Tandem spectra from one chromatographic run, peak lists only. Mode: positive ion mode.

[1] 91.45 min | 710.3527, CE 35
312.135=6 / 597.236=100

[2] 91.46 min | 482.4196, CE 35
148.952=11 / 181.095=16 / 195.155=16 / 209.108=16 / 223.160=12 / 226.992=11 /
237.243=11 / 241.072=34 / 255.125=53 / 269.198=55 / 283.111=43 / 284.107=25 /
297.220=54 / 298.139=16 / 303.368=44 / 304.366=13 / 311.187=67 / 312.164=11 /
321.372=100 / 325.203=51 / 339.212=47 / 340.197=13 / 353.340=22 / 354.247=12 /
367.156=23 / 381.141=11 / 423.338=63 / 424.356=18

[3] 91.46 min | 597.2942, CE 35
227.006=6 / 286.138=14 / 287.190=14 / 312.188=14 / 313.203=18 / 314.285=5 /
339.338=7 / 427.156=4 / 428.237=10 / 485.382=20 / 512.414=26 / 513.299=100 /
514.287=35

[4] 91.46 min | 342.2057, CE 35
135.001=14 / 135.896=6 / 215.138=16 / 216.090=7 / 220.135=100 / 221.150=46 /
228.991=6 / 239.113=8 / 257.131=39 / 258.188=27 / 325.305=28

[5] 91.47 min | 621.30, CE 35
269.294=27 / 308.202=40 / 309.138=29 / 310.294=11 / 317.278=5 / 334.284=64 /
335.198=63 / 336.130=14 / 361.417=100 / 375.459=5 / 377.380=4 / 529.138=9 /
535.332=15 / 565.348=11 / 585.296=10 / 602.406=17 / 603.428=63

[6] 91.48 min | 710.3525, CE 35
312.249=5 / 597.268=100

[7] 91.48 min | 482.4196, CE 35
156.943=26 / 163.127=25 / 177.199=21 / 181.194=20 / 195.166=34 / 208.918=19 /
213.117=23 / 219.187=21 / 223.158=24 / 237.251=20 / 241.150=51 / 255.144=63 /
269.240=100 / 283.227=80 / 284.269=31 / 297.241=98 / 303.330=67 / 304.340=35 /
311.203=54 / 312.302=26 / 322.398=47 / 325.232=86 / 339.247=60 / 340.200=25 /
353.228=65 / 367.236=53 / 423.282=65 / 424.411=38

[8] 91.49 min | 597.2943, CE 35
227.184=9 / 286.178=20 / 287.230=15 / 312.180=17 / 313.193=20 / 314.193=5 /
339.257=5 / 427.131=6 / 428.196=13 / 484.303=6 / 485.304=21 / 486.273=4 /
495.276=4 / 512.337=22 / 513.270=100 / 514.259=29

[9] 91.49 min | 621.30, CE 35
211.164=6 / 309.366=16 / 323.263=8 / 334.164=17 / 335.220=29 / 336.276=7 /
348.305=5 / 351.218=9 / 361.367=100 / 469.717=9 / 522.131=4 / 561.483=7 /
585.567=5 / 598.551=10 / 603.184=38

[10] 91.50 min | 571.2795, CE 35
184.020=7 / 251.267=10 / 486.224=100 / 552.409=58 / 553.492=17

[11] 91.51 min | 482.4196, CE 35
181.203=15 / 191.156=13 / 205.111=20 / 209.227=14 / 213.137=17 / 226.886=14 /
237.271=15 / 241.107=30 / 255.185=22 / 265.138=14 / 269.181=47 / 270.122=19 /
283.136=64 / 297.107=33 / 298.243=19 / 303.282=27 / 304.369=14 / 311.322=37 /
312.375=51 / 321.324=100 / 325.181=37 / 326.223=36 / 339.141=35 / 340.399=25 /
353.372=41 / 367.100=25 / 423.280=62 / 424.356=17

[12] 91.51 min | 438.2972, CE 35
284.280=33 / 420.315=100

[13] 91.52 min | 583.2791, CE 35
237.180=21 / 350.203=7 / 427.198=6 / 435.344=26 / 470.439=5 / 498.321=100 /
512.280=46

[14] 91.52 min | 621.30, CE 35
261.150=4 / 269.106=22 / 273.308=4 / 283.064=5 / 287.327=19 / 299.025=6 /
309.223=11 / 325.219=19 / 334.247=70 / 335.252=74 / 336.147=12 / 361.420=100 /
374.316=11 / 389.333=5 / 419.096=6 / 466.726=6 / 508.393=7 / 519.483=9 /
527.713=5 / 543.622=7 / 565.279=21 / 585.258=19 / 603.297=68 / 604.256=6

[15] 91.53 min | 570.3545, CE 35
183.966=11 / 552.407=100

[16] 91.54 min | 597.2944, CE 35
227.104=8 / 286.155=24 / 287.346=5 / 312.219=30 / 313.280=5 / 338.183=4 /
427.143=11 / 484.282=17 / 512.266=100 / 513.301=29

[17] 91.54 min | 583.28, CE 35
237.214=18 / 350.211=7 / 364.169=4 / 427.202=9 / 435.253=25 / 470.332=7 /
498.232=100 / 512.228=53

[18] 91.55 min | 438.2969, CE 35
266.329=5 / 284.332=30 / 420.336=100

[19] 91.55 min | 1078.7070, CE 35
566.200=25 / 704.343=100 / 922.266=37 / 958.451=58 / 978.734=25 / 1013.750=93 /
1033.687=43 / 1061.096=21

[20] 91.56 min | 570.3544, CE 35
184.017=8 / 552.432=100

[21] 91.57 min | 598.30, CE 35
227.064=7 / 286.143=25 / 287.293=5 / 312.229=28 / 313.257=7 / 338.169=5 /
399.207=5 / 427.183=10 / 475.366=4 / 484.285=18 / 485.238=7 / 512.238=100 /
513.257=36

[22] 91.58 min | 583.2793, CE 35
237.123=19 / 350.204=6 / 427.259=7 / 435.370=26 / 470.233=5 / 498.277=100 /
512.206=54 / 565.346=4

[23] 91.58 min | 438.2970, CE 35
284.309=28 / 420.316=100

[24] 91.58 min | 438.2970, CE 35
397.135=35 / 421.357=99 / 422.302=100

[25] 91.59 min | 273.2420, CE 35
135.010=4 / 136.105=7 / 175.149=4 / 186.033=5 / 186.999=6 / 201.227=5 /
205.077=5 / 244.860=16 / 246.116=5 / 255.124=100

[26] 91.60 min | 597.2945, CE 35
227.166=6 / 286.151=23 / 312.220=27 / 399.170=6 / 427.204=11 / 475.390=7 /
484.295=20 / 485.411=6 / 494.323=4 / 512.262=100 / 513.301=33

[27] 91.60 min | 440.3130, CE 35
284.290=4 / 286.314=4 / 379.206=4 / 397.148=30 / 421.320=75 / 422.315=100

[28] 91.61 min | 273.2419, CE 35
136.078=24 / 143.182=6 / 177.152=11 / 179.177=10 / 202.030=26 / 203.022=8 /
214.916=6 / 217.116=13 / 226.937=14 / 228.992=6 / 237.237=7 / 255.220=100 /
258.170=6

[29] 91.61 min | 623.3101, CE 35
196.919=5 / 227.061=5 / 228.073=7 / 275.151=4 / 277.310=11 / 286.027=9 /
312.118=84 / 313.158=44 / 317.259=7 / 338.162=7 / 367.102=4 / 368.262=5 /
370.210=5 / 425.184=15 / 453.288=6 / 471.798=6 / 496.499=12 / 510.271=19 /
511.122=7 / 520.531=6 / 521.255=4 / 525.232=5 / 537.760=19 / 538.477=100 /
539.418=70

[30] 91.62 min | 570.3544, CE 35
184.008=9 / 552.404=100

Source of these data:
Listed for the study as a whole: food metagenome, blank sample
MS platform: LTQ-FT (Thermo Fisher Scientific)
Sample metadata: organism: food metagenome; food: Pork sausage Vienna
Dataset: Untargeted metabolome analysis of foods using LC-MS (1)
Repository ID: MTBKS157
